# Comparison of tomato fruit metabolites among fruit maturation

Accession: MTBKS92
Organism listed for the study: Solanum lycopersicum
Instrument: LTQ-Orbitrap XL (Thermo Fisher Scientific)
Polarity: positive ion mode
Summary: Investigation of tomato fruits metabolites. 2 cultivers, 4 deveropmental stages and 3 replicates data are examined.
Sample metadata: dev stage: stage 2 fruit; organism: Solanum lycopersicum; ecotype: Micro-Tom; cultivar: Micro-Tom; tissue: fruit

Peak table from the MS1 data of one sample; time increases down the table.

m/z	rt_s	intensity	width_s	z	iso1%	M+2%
162.022	56	8.2e4	3	-	-	-
651.211	56	7.4e4	8	-	-	-
305.027	56	6.8e4	7	-	-	-
324.059	56	6.5e4	8	-	-	-
233.059	56	6.4e4	6	-	-	-
168.066	56	6.4e4	5	-	-	-
140.071	56	5.5e4	15	-	-	-
470.144	56	5.4e4	5	-	-	-
126.055	56	4.4e4	23	-	-	-
132.066	56	4.2e4	8	-	-	-
276.048	56	3.8e4	9	-	-	-
133.032	57	3.0e5	7	-	-	-
296.098	57	2.4e5	7	-	-	-
363.069	57	2.3e5	5	-	-	-
261.037	57	2.3e5	14	-	-	-
393.043	57	2.1e5	6	-	-	-
377.048	57	1.8e5	6	-	-	-
279.048	57	1.7e5	15	-	-	-
522.203	57	1.7e5	17	-	-	-
456.135	57	1.6e5	9	-	-	-
199.132	57	1.4e5	13	-	-	-
342.140	57	1.4e5	5	-	-	-
106.050	57	1.4e5	9	-	-	-
683.143	57	1.4e5	6	-	-	-
223.118	57	1.2e5	14	-	-	-
638.214	57	9.6e4	6	-	-	-
441.100	57	9.5e4	15	-	-	-
151.062	57	9.3e4	5	-	-	-
123.047	57	8.4e4	6	-	-	-
703.270	57	6.9e4	14	-	-	-
577.629	57	6.8e4	11	-	-	-
765.136	57	6.4e4	9	-	-	-
327.469	57	6.3e4	21	-	-	-
705.115	57	6.0e4	7	-	-	-
181.071	57	6.0e4	20	-	-	-
172.097	57	5.7e4	8	-	-	-
577.727	57	5.6e4	16	-	-	-
360.141	57	5.6e4	15	-	-	-
335.037	57	5.6e4	8	-	-	-
885.249	57	5.0e4	7	-	-	-
335.074	57	4.8e4	14	-	-	-
482.107	57	4.7e4	6	-	-	-
198.357	57	4.2e4	12	-	-	-
147.066	57	4.1e4	19	-	-	-
326.072	58	3.6e5	8	-	-	-
599.058	58	2.6e5	14	-	-	-
250.038	58	2.6e5	6	-	-	-
229.155	58	1.0e5	9	-	-	-
147.073	58	7.9e4	10	-	-	-
569.083	58	5.3e4	11	-	-	-
268.946	59	3.0e5	11	-	-	-
304.150	59	1.1e5	14	-	-	-
109.028	59	9.0e4	40	-	-	-
448.166	59	7.8e4	13	-	-	-
517.011	59	7.4e4	6	-	-	-
524.197	59	6.2e4	9	-	-	-
261.009	59	5.1e4	10	-	-	-
395.067	60	3.4e5	16	1	12	21
460.973	60	3.4e5	8	1	12	-
899.236	60	3.0e5	10	1	41	13
314.108	60	1.4e5	15	-	-	-
953.179	60	1.4e5	9	-	-	-
803.090	60	1.0e5	8	-	-	-
199.127	60	1.0e5	13	-	-	-
575.130	60	9.6e4	12	-	-	-
546.135	60	8.2e4	10	2	60	-
787.103	60	7.5e4	8	1	45	-
256.030	60	6.9e4	13	-	-	-
997.214	60	6.0e4	7	-	-	-
199.101	60	5.9e4	24	-	-	-
575.105	60	5.9e4	12	-	-	-
130.052	60	5.7e4	12	-	-	-
577.875	60	5.4e4	16	-	-	-
577.768	60	5.3e4	12	-	-	-
805.187	60	5.2e4	7	-	-	-
161.044	60	5.1e4	12	-	-	-
270.944	60	4.7e4	7	-	-	-
231.016	60	4.7e4	8	-	-	-
230.953	60	4.1e4	7	-	-	-
332.074	61	1.9e5	7	-	-	-
294.118	61	1.8e5	12	-	-	-
685.240	61	1.5e5	15	-	-	-
655.097	61	1.2e5	12	-	-	-
276.108	61	1.2e5	15	-	-	-
450.122	61	7.5e4	10	-	-	-
621.180	61	7.1e4	12	2	71	-
231.022	61	4.1e4	6	-	-	-
702.266	63	3.1e5	15	-	-	-
749.147	63	1.5e5	12	1	31	-
552.177	63	1.3e5	15	1	27	-
783.217	63	1.2e5	14	-	-	-
381.068	63	1.1e5	11	-	-	-
505.176	63	9.5e4	14	-	-	-
894.294	63	9.3e4	13	-	-	-
189.745	63	4.9e4	45	-	-	-
429.240	63	4.1e4	17	-	-	-
383.066	64	1.2e5	13	2	28	-
199.127	64	7.7e4	24	-	-	-
589.089	64	6.9e4	17	-	-	-
128.042	64	6.2e4	24	-	-	-
